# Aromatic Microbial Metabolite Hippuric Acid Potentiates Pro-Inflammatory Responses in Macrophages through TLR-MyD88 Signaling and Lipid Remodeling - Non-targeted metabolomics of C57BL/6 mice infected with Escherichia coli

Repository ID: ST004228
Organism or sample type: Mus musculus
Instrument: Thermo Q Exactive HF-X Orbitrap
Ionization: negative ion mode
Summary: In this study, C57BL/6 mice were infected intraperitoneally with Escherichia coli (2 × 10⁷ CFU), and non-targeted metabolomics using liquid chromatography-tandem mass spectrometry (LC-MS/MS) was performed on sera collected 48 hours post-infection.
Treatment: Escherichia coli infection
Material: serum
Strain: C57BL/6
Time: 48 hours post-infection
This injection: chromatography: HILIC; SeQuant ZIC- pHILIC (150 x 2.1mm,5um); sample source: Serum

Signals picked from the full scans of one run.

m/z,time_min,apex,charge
174.9523,12.86,8.7e5,-
96.9697,12.88,1.8e6,-
143.1077,12.88,1.7e6,-
101.0607,12.90,1.4e6,-
174.9620,12.90,6.1e5,-
114.9330,12.94,1.6e6,-
288.9014,12.96,2.3e6,-
113.9365,12.96,2.6e5,-
143.1077,12.97,2.0e6,-
78.9590,12.97,1.8e6,-
157.1233,12.99,1.7e6,-
179.8826,12.99,2.4e5,-
84.0091,13.01,3.5e6,-
174.9749,13.01,2.6e5,-
174.9611,13.03,7.6e5,-
342.3165,13.05,2.6e5,-
78.9590,13.07,1.7e6,-
121.0294,13.07,1.5e6,-
115.0764,13.09,1.6e6,-
174.9379,13.11,2.7e5,-
156.9444,13.14,3.8e5,-
116.9285,13.16,1.6e6,-
352.8594,13.16,2.7e5,-
196.9386,13.22,1.6e6,-
174.9527,13.22,8.9e5,-
238.9868,13.28,3.1e6,1
101.0607,13.28,1.5e6,-
115.0764,13.31,1.4e6,-
385.9462,13.33,2.5e5,-
156.9443,13.37,4.4e5,-
91.0221,13.39,2.7e6,-
78.9591,13.41,1.7e6,-
121.0294,13.41,1.5e6,-
445.9720,13.41,3.4e5,-
270.0079,13.41,2.5e5,-
143.1077,13.43,2.1e6,-
115.0764,13.43,1.5e6,-
809.2578,13.45,3.2e5,2
174.9755,13.45,2.5e5,-
93.0346,13.50,3.6e6,-
101.0607,13.50,1.5e6,-
174.9377,13.54,2.3e5,-
145.0982,13.56,2.5e6,1
343.0443,13.56,2.8e5,-
174.9752,13.56,2.2e5,-
174.9602,13.58,4.5e5,-
154.0622,13.62,6.8e5,1
227.9926,13.62,6.6e5,-
343.0317,13.62,2.0e5,-
234.9235,13.63,2.3e6,-
252.9341,13.63,8.8e5,-
229.9879,13.63,2.5e5,-
115.0764,13.65,1.6e6,-
87.0451,13.65,1.1e6,-
408.8360,13.65,2.5e5,-
143.1077,13.67,2.1e6,-
94.9903,13.67,6.8e5,-
234.9235,13.71,2.2e6,-
91.0221,13.73,2.6e6,-
174.9611,13.73,6.6e5,-
86.9747,13.75,2.2e6,1
87.0451,13.75,1.1e6,-
84.0091,13.77,4.1e6,-
93.0346,13.77,3.6e6,-
78.9591,13.77,1.7e6,-
121.0294,13.77,1.5e6,-
87.0451,13.80,1.1e6,-
143.1077,13.82,2.0e6,-
86.9747,13.84,2.4e6,-
96.9697,13.88,1.4e6,-
84.0091,13.90,3.7e6,-
174.9524,13.90,7.4e5,-
116.9285,13.95,1.7e6,-
143.1077,13.97,2.0e6,-
101.0607,13.97,1.5e6,-
173.1045,13.99,1.1e6,1
131.0825,14.01,2.2e5,-
183.1126,14.03,1.1e6,-
78.9590,14.05,1.6e6,-
87.0451,14.05,1.1e6,-
96.9696,14.07,1.4e6,-
183.1126,14.11,1.1e6,-
143.1076,14.14,2.0e6,-
101.0607,14.14,1.5e6,-
330.9800,14.14,5.9e5,1
219.1755,14.18,3.3e6,-
121.0294,14.18,1.4e6,-
78.9590,14.20,1.6e6,-
73.0295,14.20,7.5e5,-
101.0607,14.24,1.4e6,-
115.0763,14.26,1.4e6,-
174.9750,14.28,2.3e5,-
116.9285,14.29,1.8e6,-
121.0294,14.29,1.5e6,-
115.0763,14.31,1.6e6,-
93.0345,14.33,3.6e6,-
86.9747,14.35,2.4e6,-
196.9386,14.35,1.6e6,-
101.0607,14.35,1.4e6,-
87.0451,14.35,1.1e6,-
96.9696,14.39,1.3e6,-
84.0091,14.41,4.2e6,-
115.0763,14.41,1.5e6,-
96.9600,14.41,4.1e5,-
138.0196,14.43,3.2e6,-
143.1077,14.43,2.1e6,-
89.0244,14.43,7.0e5,-
276.8803,14.43,3.4e5,-
140.9611,14.45,6.9e5,-
174.9384,14.45,2.5e5,-
78.9590,14.48,1.4e6,-
121.0294,14.50,1.4e6,-
101.0607,14.56,1.6e6,-
78.9591,14.56,1.5e6,-
87.0451,14.56,1.1e6,-
115.0764,14.58,1.6e6,-
174.9524,14.60,6.4e5,-
157.1233,14.63,1.6e6,-
121.0295,14.63,1.5e6,-
116.9285,14.65,1.7e6,-
174.9610,14.65,6.4e5,-
392.8772,14.69,2.7e6,-
234.9235,14.69,2.2e6,-
194.9058,14.69,1.5e6,-
174.9754,14.69,2.1e5,-
219.1755,14.75,3.4e6,-
101.0608,14.75,1.5e6,-
86.9747,14.77,2.0e6,-
178.8843,14.77,2.1e5,-
143.1077,14.79,1.9e6,-
174.9754,14.80,2.2e5,-
101.0607,14.82,1.4e6,-
96.9697,14.82,1.3e6,-
174.9529,14.82,6.1e5,-
726.7952,14.84,1.1e6,-
73.0295,14.84,7.9e5,-
275.8820,14.86,1.3e6,1
548.8546,14.86,5.5e5,-
138.0196,14.88,3.1e6,-
86.9747,14.88,2.3e6,-
196.9386,14.88,1.8e6,-
101.0607,14.88,1.6e6,-
174.9525,14.92,7.6e5,-
157.1233,14.94,1.5e6,-
174.9524,14.96,5.9e5,-
143.1077,14.97,2.2e6,-
272.9243,14.97,9.7e5,-
89.0244,14.97,6.3e5,-
272.8876,14.97,5.9e5,-
78.9591,15.01,1.5e6,-
116.9285,15.05,1.7e6,-
157.1233,15.05,1.6e6,-
89.0244,15.05,5.9e5,-
330.9115,15.05,3.1e5,-
174.9760,15.07,2.0e5,-
86.9747,15.11,2.1e6,-
115.0764,15.13,1.6e6,-
143.1077,15.16,2.0e6,-
334.8489,15.16,5.1e5,-
256.8715,15.18,5.7e5,-
174.9380,15.18,2.2e5,-
91.0221,15.22,2.9e6,-
116.9285,15.22,1.8e6,-
84.0091,15.24,3.7e6,-
87.0451,15.24,1.1e6,-
174.9610,15.24,5.9e5,-
74.9938,15.24,2.3e5,-
78.9591,15.26,1.4e6,-
86.9747,15.28,2.1e6,-
174.9524,15.28,6.6e5,-
115.0764,15.30,1.6e6,-
138.0196,15.32,3.1e6,-
121.0294,15.32,1.4e6,-
219.1755,15.33,3.4e6,-
87.0451,15.33,1.2e6,-
174.9384,15.35,2.0e5,-
234.9235,15.37,2.2e6,-
116.9285,15.37,1.9e6,-
434.8332,15.37,2.5e5,-
174.9750,15.37,2.1e5,-
196.9386,15.39,1.9e6,-
121.0294,15.41,1.4e6,-
157.1233,15.49,1.6e6,-
143.1077,15.52,2.2e6,-
121.0294,15.54,1.5e6,-
374.8787,15.54,7.0e5,-
174.9521,15.54,7.0e5,-
174.9621,15.54,4.1e5,-
101.0607,15.56,1.6e6,-
550.8432,15.56,2.2e5,-
174.9381,15.56,2.2e5,-
212.9126,15.56,2.1e5,-
219.1755,15.58,3.3e6,-
572.8126,15.60,2.5e5,-
86.9747,15.62,2.2e6,1
101.0608,15.66,1.4e6,-
352.8593,15.66,3.9e5,-
115.0764,15.67,1.5e6,-
234.9359,15.67,7.2e5,-
174.9611,15.67,6.3e5,-
144.1110,15.67,2.0e5,-
196.9386,15.71,3.7e6,-
91.0221,15.71,2.7e6,-
194.9058,15.71,1.8e6,-
96.9697,15.71,1.2e6,-
216.9253,15.71,4.8e5,-
548.8671,15.73,1.7e6,-
94.9930,15.73,2.7e5,-
724.8331,15.73,2.5e5,-
570.8364,15.73,2.0e5,-
372.9027,15.75,2.7e6,1
234.9235,15.75,2.1e6,-
394.8727,15.75,3.4e5,1
414.8590,15.75,2.5e5,-
312.9009,15.75,2.4e5,-
746.8149,15.75,2.1e5,-
87.0451,15.77,1.1e6,-
570.8491,15.77,9.1e5,-
86.9747,15.79,2.1e6,-
394.8846,15.79,1.9e6,1
592.8312,15.79,6.7e5,-
94.9903,15.79,5.8e5,-
416.8668,15.81,1.9e6,-
614.8135,15.81,4.8e5,-
438.8488,15.83,1.2e6,-
636.7956,15.83,5.2e5,-
427.8579,15.83,3.6e5,-
537.8228,15.83,2.0e5,-
460.8310,15.85,8.6e5,-
392.8581,15.85,5.0e5,-
403.8488,15.85,4.7e5,-
291.8993,15.85,3.8e5,-
359.8721,15.85,3.1e5,-
500.8235,15.85,2.8e5,-
544.8133,15.85,2.5e5,-
482.8131,15.85,2.5e5,-
412.8543,15.85,2.3e5,-
478.8414,15.85,2.3e5,-
471.8220,15.85,2.2e5,-
680.7595,15.85,2.2e5,-
339.8756,15.85,2.0e5,-
335.8761,15.86,6.0e5,-
456.8314,15.86,4.4e5,-
467.8223,15.86,4.2e5,-
478.8133,15.86,3.7e5,-
414.8401,15.86,2.9e5,-
535.7952,15.86,2.7e5,-
566.7954,15.86,2.5e5,-
588.7778,15.86,2.1e5,-
116.9285,15.88,2.3e6,-
452.8316,15.88,9.8e5,-
399.8491,15.88,9.0e5,-
419.8456,15.88,8.0e5,-
388.8584,15.88,7.7e5,-
346.8670,15.88,7.4e5,-
531.7954,15.88,3.9e5,-
584.7783,15.88,3.6e5,-
520.8051,15.88,2.8e5,-
172.9580,15.88,2.4e5,-
117.9286,15.88,2.2e5,-
558.7961,15.90,8.9e5,-
472.8277,15.90,8.3e5,-
320.8860,15.90,7.8e5,-
505.8136,15.90,7.3e5,-
525.8100,15.90,7.0e5,-
611.7788,15.90,6.2e5,-
631.7748,15.90,4.7e5,-
578.7924,15.90,3.5e5,-
366.8632,15.90,3.0e5,-
604.7740,15.90,2.8e5,-
195.9058,15.90,2.8e5,-
600.7873,15.90,2.7e5,-
637.7605,15.90,2.1e5,-
657.7560,15.90,2.0e5,-
393.8638,15.92,1.9e6,-
426.8497,15.92,1.8e6,-
373.8676,15.92,1.8e6,-
479.8320,15.92,1.6e6,-
446.8462,15.92,1.5e6,-
340.8816,15.92,1.1e6,-
145.9835,15.92,8.9e5,-
552.8109,15.92,8.0e5,-
521.8234,15.92,7.0e5,-
664.7611,15.92,6.8e5,-
770.7257,15.92,3.6e5,-
612.1178,15.92,2.3e5,-
660.7708,15.92,2.1e5,-
684.7574,15.92,2.0e5,-
753.4039,15.92,2.0e5,-
258.9132,15.94,2.9e6,-
138.0196,15.94,2.9e6,-
218.9207,15.94,2.7e6,-
647.4401,15.94,2.6e5,-
140.9781,15.96,4.0e6,-
86.9747,15.96,2.0e6,-
121.0294,15.96,1.4e6,-
691.7618,15.96,8.2e5,-
714.0926,15.96,4.4e5,-
717.7431,15.96,3.9e5,-
718.0831,15.96,2.5e5,-
585.7967,15.98,9.9e5,1
638.7792,15.98,8.7e5,-
605.7932,15.98,7.3e5,1
744.7439,15.98,5.4e5,-
532.8146,15.98,4.2e5,-
736.0836,15.98,3.6e5,-
788.7270,15.98,2.0e5,-
658.7755,16.00,6.3e5,-
711.7579,16.00,5.2e5,-
665.4407,16.00,5.1e5,-
771.4054,16.00,4.0e5,3
789.4058,16.00,3.8e5,-
784.7362,16.00,3.7e5,-
797.7264,16.00,3.5e5,-
630.1189,16.00,3.4e5,-
643.4496,16.00,3.3e5,-
806.7265,16.00,2.9e5,-
754.4186,16.00,2.6e5,-
594.7973,16.00,2.4e5,-
912.6915,16.00,2.1e5,-
480.3337,16.00,2.1e5,2
218.9206,16.01,4.0e6,-
749.4139,16.01,3.7e5,-
732.0934,16.01,3.5e5,-
627.7886,16.01,3.5e5,-
817.7218,16.01,2.5e5,-
256.9179,16.01,2.4e5,-
908.7029,16.01,2.3e5,-
342.8955,16.03,4.4e5,-
162.9653,16.03,2.5e5,-
364.8775,16.05,2.0e6,-
738.7588,16.05,1.1e6,-
246.9425,16.05,5.2e5,-
844.7227,16.05,4.9e5,-
754.0842,16.05,4.8e5,-
700.7619,16.05,4.5e5,-
764.7403,16.05,4.4e5,-
560.3165,16.05,3.6e5,-
294.8934,16.05,2.7e5,-
686.2774,16.05,2.7e5,-
633.2951,16.05,2.4e5,-
772.2458,16.05,2.3e5,-
294.9127,16.05,2.2e5,-
427.3515,16.05,2.0e5,2
145.9837,16.07,4.0e6,-
665.7800,16.07,2.0e6,1
718.7624,16.07,2.0e6,1
236.9312,16.07,1.9e6,-
559.8149,16.07,1.9e6,-
430.8493,16.07,1.8e6,-
824.7272,16.07,1.6e6,1
632.7938,16.07,1.5e6,-
470.8420,16.07,1.0e6,-
78.9590,16.07,9.7e5,-
683.4408,16.07,9.3e5,-
791.7407,16.07,7.1e5,-
162.9559,16.07,6.5e5,-
930.6920,16.07,5.8e5,-
678.7705,16.07,4.9e5,-
188.9342,16.07,4.9e5,-
287.8995,16.07,4.4e5,-
613.2989,16.07,4.2e5,-
642.7793,16.07,4.0e5,-
683.7748,16.07,3.5e5,-
838.0581,16.07,3.1e5,-
580.3131,16.07,2.8e5,2
420.8643,16.07,2.8e5,-
144.9721,16.07,2.7e5,-
188.9328,16.07,2.5e5,-
100.9940,16.07,2.2e5,-
897.7048,16.07,2.2e5,-
219.1755,16.09,3.6e6,-
91.0221,16.09,2.6e6,-
124.0015,16.09,1.8e6,-
484.8507,16.09,1.4e6,-
202.9527,16.09,1.3e6,-
536.8140,16.09,1.1e6,-
348.3877,16.09,9.5e5,2
401.3697,16.09,8.9e5,-
378.8861,16.09,7.1e5,-
168.9616,16.09,4.7e5,-
150.9624,16.09,2.7e5,-
648.1192,16.09,2.4e5,-
324.8850,16.11,2.3e6,-
143.1077,16.11,2.0e6,-
546.8254,16.11,1.9e6,-
579.8114,16.11,1.8e6,1
356.9042,16.11,1.3e6,-
685.7760,16.11,1.3e6,-
280.9210,16.11,9.1e5,-
368.3839,16.11,8.4e5,2
453.8505,16.11,8.2e5,-
250.9398,16.11,7.0e5,-
654.7890,16.11,5.4e5,-
499.8283,16.11,5.0e5,-
295.4053,16.11,4.7e5,-
146.9796,16.11,4.5e5,-
666.2817,16.11,4.1e5,-
73.7268,16.11,3.8e5,-
877.7090,16.11,3.6e5,-
